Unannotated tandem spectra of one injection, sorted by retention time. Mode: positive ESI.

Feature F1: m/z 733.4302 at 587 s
105.0719 6
153.0587 15
184.0769 11
235.0948 8
269.1729 8
297.1630 7
313.2723 10
335.2188 6
337.2987 8
339.1473 8
361.2703 7
418.2977 16
419.2900 10
421.0210 8
421.2543 100
422.2583 24
423.2772 16
477.1797 6
502.1761 8
507.4033 8
564.2732 9
644.3731 8
666.5466 8
685.4687 6
689.3248 7
730.4703 11
731.3911 9
733.4208 8

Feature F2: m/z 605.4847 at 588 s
73.0418 37
97.0659 46
177.1169 44
242.1073 42
251.2382 36
313.2813 64
335.2151 49
349.2354 64
351.2658 52
378.2249 34
409.2647 39
476.2230 52
486.1982 72
487.2612 45
493.2667 37
500.2256 38
531.2371 100
544.7999 37
547.2357 42
549.2419 48
550.2534 55
559.2274 78
586.4741 37
587.4723 91
588.4678 59
591.2587 41
603.3978 59
603.9100 59

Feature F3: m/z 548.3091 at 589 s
105.0699 13
168.1006 6
237.1367 5
241.1161 6
275.1446 5
278.1931 8
299.2012 6
433.2018 6
434.2574 6
436.2623 4
447.2190 12
447.2610 5
448.2688 7
462.2335 17
465.2403 5
470.4185 5
475.2513 17
506.3113 8
507.2880 7
520.3055 8
521.3004 7
530.2862 4
531.2808 5
533.2830 10
534.2778 9
535.2609 6
546.4047 7
548.3047 100

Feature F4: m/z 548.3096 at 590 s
157.0992 22
167.0833 26
171.1193 24
251.1161 25
262.2548 20
335.2149 31
374.1547 24
411.3427 26
433.2173 30
434.2209 26
435.2503 46
447.2119 73
448.2254 21
457.2461 21
461.2275 57
462.2402 36
463.2401 41
475.2441 47
476.2454 28
489.2615 25
505.2807 31
508.4303 26
517.2429 23
520.3079 100
521.3026 98
533.2886 99
533.4828 20
546.3718 33

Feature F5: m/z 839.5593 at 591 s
127.0499 17
133.1025 15
178.1291 19
311.2592 27
313.2754 42
363.2191 15
364.2264 14
365.2302 44
399.2754 23
421.2516 19
427.3350 17
431.3186 59
432.3278 23
497.3048 34
498.3096 18
499.3055 20
521.2997 12
545.2945 11
568.4459 17
583.3102 28
655.4293 13
805.4912 13
832.9404 11
836.4799 11
836.5342 14
837.3368 21
837.4558 17
837.5400 100

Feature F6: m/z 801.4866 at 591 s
138.0529 19
188.1210 18
219.2100 24
231.1715 23
273.1833 21
281.1393 18
311.2570 24
313.2736 100
331.1947 20
350.2386 18
413.2644 18
493.2744 32
495.2915 35
496.2971 18
543.2764 17
549.2608 22
550.2530 17
551.2750 24
585.4479 20
587.4656 31
588.4805 18
602.4540 18
603.4510 34
604.4517 24
607.4924 24
620.4858 23
707.4423 23
750.5495 19

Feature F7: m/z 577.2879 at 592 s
161.0563 30
188.1078 32
205.1340 27
209.1283 28
213.1373 26
262.1160 27
284.2960 28
360.0150 31
377.1999 29
423.2477 29
447.2163 31
461.2224 37
476.2863 33
506.3105 27
508.2898 38
535.2632 68
548.2376 63
549.2452 37
549.2820 100
550.2966 45
551.2920 27
558.4548 38
559.5316 32
560.4160 33
563.3032 28
574.3810 31
575.3218 29
575.4167 35

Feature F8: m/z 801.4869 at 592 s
168.0668 12
194.9966 13
234.1412 12
275.2024 18
291.1013 12
311.2581 22
313.2706 100
331.1825 16
350.2357 13
431.3333 22
493.2729 27
493.3685 14
494.2886 20
495.2937 20
496.3080 11
503.3633 12
507.3944 16
509.3814 13
535.2768 11
547.4434 13
551.2773 12
587.4610 25
588.4733 12
603.4540 11
605.4861 12
619.4948 20
620.4995 31
797.5202 15

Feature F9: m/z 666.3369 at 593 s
311.2633 10
313.2727 30
413.2166 18
476.2183 15
489.2306 16
501.2287 25
502.2354 24
503.2451 19
504.2513 10
505.3913 17
506.2881 12
507.4009 27
508.3010 11
532.2664 23
533.2734 17
534.2801 25
535.2910 13
544.2717 77
545.2731 25
546.2845 11
547.2732 10
560.2573 12
561.2736 16
562.2799 72
563.2836 30
648.3190 100
649.3232 66
650.3252 14

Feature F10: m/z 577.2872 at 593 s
131.0888 7
172.0427 7
188.0994 7
210.1118 7
267.0616 7
273.2250 10
275.1417 5
322.1688 6
401.3105 5
435.1452 7
442.1387 8
449.2342 8
461.2328 8
489.2562 5
507.2748 9
516.2087 6
520.2706 7
521.3121 6
527.3916 5
535.2733 19
536.2778 10
540.4445 5
548.2375 6
549.2826 16
550.2982 8
574.3856 5
575.4521 11
577.2802 100

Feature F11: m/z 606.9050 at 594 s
131.0959 23
151.1215 25
237.2222 24
275.1996 30
313.2733 71
314.2913 39
331.2221 37
349.2382 34
371.6589 26
434.6849 27
516.2728 25
532.2614 22
546.4070 24
567.2864 28
586.4731 26
587.4756 27
588.4627 45
592.2521 35
593.2593 27
595.9018 38
603.4038 24
603.7686 33
603.9168 61
604.4113 100
604.4716 50
604.9059 26
605.2465 22
605.3860 41

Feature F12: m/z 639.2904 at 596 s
465.2251 6
479.2434 33
480.2470 16
492.2503 6
493.2573 25
494.2608 10
519.2372 5
523.2307 11
524.2375 5
537.2496 43
538.2512 13
547.2316 15
548.2349 7
551.2641 28
552.2723 100
553.2747 36
554.2765 10
579.2595 13
580.2637 7
607.2556 8

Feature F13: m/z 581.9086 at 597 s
98.0597 57
111.9278 31
133.0844 42
137.0269 31
153.0835 32
166.0771 30
175.1397 30
176.1386 33
177.1141 33
215.1481 45
322.1702 34
323.1720 38
325.2108 59
354.2290 32
363.2611 58
421.2504 61
423.2822 30
446.2252 27
521.3934 45
565.4103 28
567.4150 29
573.3835 97
579.2495 30
579.2938 45
579.4364 31
580.2980 34
580.3398 30
581.9012 100

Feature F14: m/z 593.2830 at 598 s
262.1472 4
290.2480 4
431.1937 4
446.2056 3
446.2437 5
459.2199 5
460.2235 4
461.2299 7
462.2330 3
471.2134 3
473.2321 3
477.2582 4
487.2458 4
488.2524 7
505.2243 5
506.2237 6
531.2368 7
532.2417 12
533.2535 35
534.2562 13
553.2408 7
562.3647 3
565.2720 4
576.4924 4
590.3625 12
591.2591 41
591.3596 6
593.2758 100

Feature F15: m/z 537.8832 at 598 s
133.0850 90
139.0669 39
143.0255 34
159.0988 34
177.1075 47
188.1038 55
190.1188 25
210.1405 37
221.1399 31
223.0902 27
232.1312 35
319.1875 41
409.2281 35
417.2389 30
423.8029 35
428.2571 25
510.2587 25
522.5287 27
524.3883 34
526.8799 37
527.9115 35
529.3605 50
529.8596 86
535.2458 25
535.3155 100
536.3419 26
536.3723 34
537.8826 60

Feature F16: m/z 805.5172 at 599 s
151.1117 2
171.1179 3
185.1245 2
195.0018 5
237.2191 2
267.1656 2
275.2042 3
312.2721 3
314.2820 2
333.2092 4
334.2084 2
388.1558 3
493.2778 3
495.2935 14
496.2944 3
505.3918 2
549.2681 2
551.2806 5
552.3223 3
553.2927 2
585.4500 3
611.4702 2
616.7485 2
801.4744 5
802.4777 2
803.4915 9
803.5807 2
805.5063 100

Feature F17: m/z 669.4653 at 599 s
99.0806 13
112.0837 10
135.1165 13
139.1132 11
269.1756 21
311.2574 39
313.2734 100
314.2774 27
339.1811 11
413.2149 37
414.2222 17
415.2255 13
491.3734 17
505.3893 53
506.3908 13
507.4013 79
508.4049 35
531.2337 13
562.2819 19
634.4429 10
648.3158 24
649.3191 17
649.4239 21
651.4462 18
652.4520 20
666.4566 13
667.3341 12
667.4441 10

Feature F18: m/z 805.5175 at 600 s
137.1344 2
147.1170 3
191.1394 3
237.2237 3
275.2012 6
311.2542 6
312.2659 3
313.2679 3
315.2033 2
333.2032 9
333.2392 2
334.2016 2
349.2470 2
473.2989 3
493.2825 2
494.2802 2
495.2914 22
496.2929 7
497.3061 2
551.2894 9
552.2854 4
554.3021 2
590.4709 2
694.4199 2
801.4809 7
802.4730 4
803.4869 14
805.5059 100

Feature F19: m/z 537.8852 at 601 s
133.0845 67
144.0747 68
177.1085 47
188.1023 43
210.1120 48
221.1408 37
232.1272 42
246.1323 34
298.1678 34
300.2381 42
353.1696 45
366.2729 60
388.2769 44
417.7409 55
471.4214 43
493.8733 47
496.3470 45
499.3575 34
503.2385 54
515.3264 38
519.9174 43
527.3511 40
527.8813 34
529.3678 100
529.8586 57
535.3172 63
535.4849 49
536.2587 37

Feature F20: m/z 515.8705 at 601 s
105.0708 53
121.0621 38
133.0892 37
143.0203 32
153.0533 35
155.0986 34
167.0768 47
169.1926 38
199.1271 32
202.1236 100
204.0648 41
213.0756 58
219.7860 39
221.1362 43
263.1405 39
265.1599 35
266.1354 64
302.2329 40
327.1859 57
362.2166 33
377.2150 48
395.2206 42
395.7214 47
460.2612 39
488.8169 38
507.8474 61
508.3497 33
513.4161 31

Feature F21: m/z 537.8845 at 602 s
144.0780 56
151.0996 58
151.1191 54
166.0877 74
177.1160 47
210.1091 92
283.2612 44
333.1807 39
377.2143 42
417.2431 50
425.2335 42
428.2820 58
476.4262 56
517.2587 75
518.3715 46
529.3647 100
529.8658 72
534.7678 75
535.2642 82
535.3071 65
535.3688 38
535.4911 62
535.9168 43
536.2820 76
536.3643 48

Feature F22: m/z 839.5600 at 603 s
139.0811 2
145.0401 2
219.1376 2
223.1272 3
239.2426 2
269.1666 2
272.1099 2
281.1898 2
313.2642 3
339.2882 2
365.2285 5
430.2963 4
431.2881 2
453.2193 2
463.3502 2
475.3338 2
486.3923 3
497.3074 13
498.3087 3
501.2474 2
533.3990 2
583.3022 4
742.4653 3
772.5049 2
809.5301 3
836.5132 3
837.4808 3
839.5502 100

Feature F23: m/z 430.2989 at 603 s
101.0242 6
177.8243 6
286.1060 5
309.1522 6
314.2802 5
338.2391 5
427.3035 5
427.3346 13
427.4015 10
428.2600 10
428.3105 8
428.7646 10
430.2926 100

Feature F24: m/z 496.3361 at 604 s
109.1020 28
133.0860 52
155.1824 40
175.1137 29
177.1123 59
188.1061 32
199.1304 33
215.1496 33
241.1324 100
248.1289 85
251.1215 57
265.1600 63
266.1401 28
299.1932 40
322.2054 34
335.2217 57
351.6945 36
373.2108 33
373.7137 36
377.1736 33
377.3667 33
388.2852 31
481.3593 28
485.3326 68
485.8381 46
486.3328 27
493.0790 35
494.3671 41

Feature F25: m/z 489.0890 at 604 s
149.0232 100
150.0227 5
172.9534 8
188.0994 6
205.0840 11
216.1918 6
245.0769 10
261.8514 7
299.1248 8
362.2224 5
417.0288 11
417.2819 6
418.0286 8
419.0237 15
421.0564 8
486.3979 10
487.4006 14
489.0848 29

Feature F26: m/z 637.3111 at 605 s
522.2244 4
531.2386 8
533.2537 6
550.2563 9
551.2665 100
552.2681 44
553.2719 10
559.2325 5
637.3016 76

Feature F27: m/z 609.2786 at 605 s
251.0960 9
420.2259 9
435.2131 17
436.2268 8
437.2546 8
444.1601 7
449.2304 14
450.2405 10
462.1913 8
463.2121 22
464.2220 12
477.2287 32
478.2346 16
521.2142 8
533.2510 13
534.2515 9
535.2296 9
536.2404 15
537.2422 10
550.2570 100
551.2573 43
552.2580 9
552.3261 10
563.2922 8
565.2777 11
607.2545 17
607.3419 7
607.3918 8

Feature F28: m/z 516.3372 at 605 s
75.9667 34
108.0823 35
144.0690 35
165.0586 32
166.0899 57
188.1073 32
189.0370 31
202.1214 64
203.1194 46
213.1289 37
213.2248 37
230.1129 48
241.1928 34
243.1302 34
248.1294 100
250.1292 33
257.2417 63
258.2531 44
266.1431 44
300.7265 61
301.2180 34
344.1823 42
350.1998 32
395.2350 45
463.8381 35
507.3321 69
507.3634 39
514.3778 36

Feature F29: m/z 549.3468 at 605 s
159.1185 38
207.0635 30
217.1181 62
225.0713 30
236.1334 30
259.1589 39
259.2187 44
264.2216 41
265.0616 38
272.2308 75
273.2101 35
276.1576 86
305.1572 41
336.1764 51
396.2172 43
437.2067 48
476.2235 47
489.3214 61
490.3205 62
521.2562 31
533.2739 93
534.2883 33
546.3721 35
546.5261 33
547.2381 53
547.3762 100
547.4137 50
547.5295 57

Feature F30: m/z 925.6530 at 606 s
89.8626 23
113.0605 24
115.0549 22
158.0318 23
250.1701 25
256.1661 20
275.2021 17
315.1939 17
430.2974 19
431.3470 24
504.3709 27
516.3221 61
516.3759 24
519.3611 22
537.3978 38
538.3843 28
544.3950 28
593.3240 22
614.4234 24
677.9667 18
685.5805 23
921.6833 33
922.0071 100
922.5862 29
922.6868 27
923.0322 63
923.6868 33
924.0174 17

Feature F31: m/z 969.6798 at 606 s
156.1797 33
227.1223 39
281.1425 33
297.1528 40
313.2701 27
333.2440 33
368.3149 35
441.3351 26
457.3381 39
458.3489 26
517.3525 54
529.3934 24
549.3414 63
551.2826 25
554.2565 24
580.3694 25
612.2464 34
965.7148 73
966.6977 32
967.5546 100

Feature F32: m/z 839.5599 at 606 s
155.1005 5
227.1883 4
229.1490 3
313.2699 6
314.2892 3
321.1908 5
334.2121 4
339.2556 4
365.2287 5
384.1924 4
403.3377 3
430.2895 13
435.2759 4
475.3132 6
497.3024 28
498.3078 7
501.2806 4
534.2697 5
583.3069 10
632.3438 4
805.4990 5
807.5133 5
836.4622 3
836.4978 9
837.4544 5
837.5476 4
837.6937 4
839.5481 100

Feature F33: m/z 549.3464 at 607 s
105.0718 31
159.1178 33
161.0565 52
168.1648 41
179.0688 52
189.0505 60
217.1208 43
222.2246 45
225.1324 64
262.2502 30
313.2076 35
331.2141 36
377.1963 69
378.1999 52
433.2739 37
434.2642 31
437.2157 46
476.2321 48
489.3165 66
490.3143 34
496.8430 41
533.2793 48
533.5865 41
546.3741 100
546.4197 48
547.3370 36
547.3802 49
547.4372 87

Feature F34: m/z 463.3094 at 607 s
95.0841 6
109.1023 7
144.0764 8
169.1178 7
188.1046 7
211.1348 6
288.2262 8
346.1440 7
351.2018 7
377.1923 7
416.3866 10
445.3639 9
449.3684 5
461.2776 11
461.3264 10
461.3983 5
463.3058 100

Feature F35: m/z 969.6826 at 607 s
181.0971 4
204.0832 4
276.1594 4
311.2540 3
441.3503 4
445.3008 4
457.3535 5
458.3445 6
468.2648 5
537.4020 4
549.3470 9
550.3476 6
585.3881 4
587.3220 3
610.1637 3
639.2880 4
659.3398 4
707.3881 5
965.7069 5
966.6062 3
966.7018 7
966.7599 10
967.5535 9
967.6036 4
968.1403 5
969.6693 100

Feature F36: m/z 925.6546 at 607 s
133.0898 15
291.1953 15
312.0800 17
315.1390 20
430.3045 16
493.4700 18
507.3982 16
516.3262 47
517.3337 45
517.7825 20
536.2618 25
537.3895 35
538.3943 27
561.2849 19
581.3427 15
589.3380 18
629.4016 23
765.5176 17
791.0800 18
875.5574 16
921.6826 24
922.0002 100
922.5262 22
922.5656 17
922.6841 19
923.0096 32
923.4936 18
924.0333 23

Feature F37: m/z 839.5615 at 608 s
109.1034 20
239.2359 17
255.1717 20
312.2669 15
313.2750 37
314.2750 19
365.2277 69
430.2922 100
431.2947 25
445.2956 16
446.3006 18
467.3651 16
468.3741 21
497.3072 82
498.3082 45
517.3282 15
535.2599 17
550.3284 15
552.2850 20
583.3077 36
583.4028 16
585.4482 15
805.5082 45
806.5204 16
807.5126 22
837.4708 32
837.5288 28
837.5994 18

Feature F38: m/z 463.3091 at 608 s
137.1366 6
180.1844 6
185.0948 6
189.1297 5
199.1231 6
221.1397 4
225.0790 4
242.9686 5
351.1777 6
365.2977 5
410.1664 6
416.3860 5
427.3565 5
445.3625 6
461.3215 11
463.3037 100

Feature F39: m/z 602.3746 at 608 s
121.0598 38
169.0973 38
191.0815 50
193.1057 65
202.1308 48
219.1348 46
228.1367 48
246.0824 42
246.1503 40
255.1653 56
256.1304 82
274.1427 62
276.2155 41
292.1539 72
313.2737 68
349.2362 46
370.1918 79
429.9832 46
430.2173 54
482.3194 48
542.3392 100
543.3625 39
545.4916 48
585.4391 83
587.4631 57
599.4568 44
599.5342 46
600.2554 80

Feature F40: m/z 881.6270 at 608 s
204.0913 3
266.1102 4
287.1775 4
331.1787 4
396.1308 4
421.2437 3
430.2926 3
431.2942 4
442.4407 4
445.3179 8
447.4036 4
463.3022 4
471.3130 5
477.2223 3
495.2904 3
536.2355 3
537.4021 5
538.4154 4
553.2716 5
591.3378 4
609.2729 5
680.2027 5
757.4819 3
803.4810 5
878.6558 4
879.4886 4
879.5580 6
881.6160 100

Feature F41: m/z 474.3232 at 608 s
111.1178 12
125.1317 10
129.0565 9
133.0842 16
166.0979 8
167.1767 7
221.1372 6
263.1370 12
264.2694 9
283.1909 13
291.1645 7
305.1716 11
313.3004 7
335.2261 6
351.1998 11
359.1594 9
414.3862 8
415.6827 9
456.8028 10
463.3265 12
471.3138 6
471.3659 24
471.4308 7
471.8071 7
472.2850 9
472.3642 16
472.4316 8
474.3171 100

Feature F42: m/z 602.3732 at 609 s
105.0676 12
145.0659 11
149.0942 11
151.1337 15
201.1273 16
205.0858 12
228.1367 28
229.1187 13
229.1412 12
246.1461 32
255.1748 11
256.1324 16
273.1291 12
274.1432 28
292.1569 20
310.1704 11
313.2717 11
322.1729 11
366.2268 14
370.1971 13
430.2190 13
482.3209 22
542.3473 22
543.3467 11
544.3959 11
600.2548 21
600.3798 11
602.3669 100

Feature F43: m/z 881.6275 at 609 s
123.0813 4
125.1441 4
141.0726 4
153.0935 4
177.1036 4
243.0871 4
267.7901 4
289.2471 4
335.2372 4
366.9884 4
441.3580 11
445.3034 15
463.2960 13
464.3033 5
537.3903 7
539.3954 4
549.2433 5
591.2581 5
608.3170 4
609.2692 4
683.3806 4
877.6614 8
878.5420 5
878.6577 7
879.4853 5
879.6006 8
879.6475 5
881.6152 100

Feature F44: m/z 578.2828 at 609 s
47.9041 8
159.1138 7
261.2177 11
269.1482 7
292.1638 8
320.2474 9
408.2312 9
476.2494 8
488.2246 8
488.2772 12
490.2907 10
495.3766 7
502.2485 8
503.2450 58
504.2483 15
505.2356 7
506.2809 7
507.2366 9
532.2742 8
533.2714 11
534.2791 15
550.2820 17
551.2969 13
558.3728 8
558.5021 12
575.4395 10
576.4536 8
578.2776 100

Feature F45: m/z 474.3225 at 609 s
111.1145 9
144.0788 9
166.0850 13
203.0941 8
218.0913 7
221.1403 8
232.1270 8
249.1116 12
263.1660 8
351.2071 12
362.2339 9
370.9461 10
463.3310 18
464.3206 6
471.3081 6
471.3629 7
472.3483 10
472.4254 7
474.3155 100

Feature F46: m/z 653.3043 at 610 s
291.2181 5
420.2248 5
451.2107 7
465.2325 6
466.2353 7
477.2688 5
492.2233 7
493.2608 6
494.2655 8
495.2694 7
503.2430 6
505.2563 7
521.2551 15
522.2626 6
523.2375 5
523.2737 7
537.2495 5
538.2562 23
539.2612 16
540.2639 5
549.2491 23
550.2477 5
565.2407 16
566.2519 10
593.2404 5
632.3143 5
636.3425 9
653.2970 100

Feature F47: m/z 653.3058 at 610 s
451.2118 14
465.2289 12
466.2354 14
467.2401 5
476.2166 6
477.2633 8
492.2138 10
493.2572 13
494.2642 10
495.2731 9
503.2449 15
505.2552 6
521.2532 17
522.2577 9
523.2656 15
524.2698 6
537.2515 10
538.2562 35
539.2618 31
540.2677 7
547.2310 6
549.2487 21
550.2495 7
565.2430 27
566.2438 14
567.2538 10
611.2490 6
653.2978 100

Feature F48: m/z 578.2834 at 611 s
135.1131 7
179.1393 7
246.1480 9
292.1498 12
293.1668 6
366.2306 6
433.2411 7
460.2216 7
462.2615 8
475.2479 8
487.2126 6
490.3048 10
501.2385 7
503.2419 40
504.2437 19
505.2358 12
506.2906 19
532.2692 14
533.2590 8
534.2859 10
535.2897 13
550.2806 15
551.2842 9
558.5175 7
560.4628 6
576.4116 7
576.4492 9
578.2764 100

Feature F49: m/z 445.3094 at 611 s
98.0617 19
104.9995 17
110.0664 13
132.0389 13
139.0860 100
155.0882 21
181.0501 48
182.0611 23
189.0620 32
190.0656 25
201.0667 36
207.0699 31
251.1148 19
257.2470 15
285.2225 20
295.1869 13
303.1906 19
303.7470 20
313.2054 26
373.4067 18
413.3123 18
427.3885 13
442.3516 44
443.3586 20

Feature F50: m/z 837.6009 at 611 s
65.9173 21
107.0894 21
133.0796 25
189.0620 20
247.1129 24
275.2007 43
313.2726 30
314.2749 27
331.1761 33
365.2354 22
367.2451 36
391.0305 20
425.1756 24
430.2906 100
431.2929 52
435.2726 25
445.3002 29
497.3038 52
507.3946 27
587.4674 43
616.1212 20
805.4982 47
807.5189 24
825.5129 22
833.5128 30
833.6134 34
834.6233 23
835.5233 54

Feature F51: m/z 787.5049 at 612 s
107.0812 37
144.0715 25
148.8999 25
157.1033 32
171.1187 39
213.1321 30
257.1386 26
265.1959 25
276.2160 27
291.1927 27
292.1975 31
313.2704 72
320.2294 25
346.1109 25
349.2333 39
430.2947 34
445.3040 25
463.3140 34
493.2734 100
494.2737 82
495.2917 26
535.2862 69
536.2885 53
566.3004 40
603.4597 53
605.4718 45
607.4390 27
785.4871 39

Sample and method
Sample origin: Cyanobacteria
Mass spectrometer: maXis
Preparation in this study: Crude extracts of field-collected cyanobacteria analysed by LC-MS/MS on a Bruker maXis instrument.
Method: maXis LC-MS/MS
Material: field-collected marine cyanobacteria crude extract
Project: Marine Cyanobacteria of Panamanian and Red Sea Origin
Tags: cyanobacteria
